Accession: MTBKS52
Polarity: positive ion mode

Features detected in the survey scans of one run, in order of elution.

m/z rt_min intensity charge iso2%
648.593 15.39 4.2e1 - -
383.258 15.39 4.1e1 - -
100.966 15.39 3.0e1 - -
482.441 15.39 2.7e1 - -
541.169 15.39 2.2e1 - -
187.988 15.39 9.5e0 - -
649.600 15.40 2.9e1 - -
511.454 15.40 2.3e1 - -
492.433 15.40 1.6e1 - -
629.535 15.40 1.6e1 - -
113.975 15.40 7.7e0 - -
510.470 15.41 5.0e1 - -
512.492 15.41 4.3e1 - -
527.498 15.41 1.7e1 - -
145.959 15.42 4.9e1 - -
560.473 15.42 3.8e1 - -
684.599 15.42 1.9e1 - -
509.460 15.42 1.9e1 - -
572.482 15.42 3.7e1 1 -
638.616 15.42 3.4e1 - -
484.466 15.42 2.4e1 - -
110.024 15.42 1.8e1 - -
481.428 15.42 1.4e1 - -
478.409 15.42 1.3e1 - -
554.528 15.43 5.6e1 - -
383.265 15.43 5.3e1 - -
664.622 15.43 3.9e1 - -
498.472 15.43 3.8e1 - -
245.880 15.43 3.7e1 - -
623.600 15.43 2.9e1 - -
504.429 15.43 2.0e1 - -
584.473 15.43 1.8e1 - -
949.139 15.43 6.1e0 - -
593.550 15.44 3.3e1 - -
553.511 15.44 3.1e1 - -
215.121 15.44 1.4e1 - -
589.516 15.45 2.7e1 - -
558.465 15.45 2.7e1 - -
541.178 15.45 1.7e1 - -
136.027 15.45 1.2e1 - -
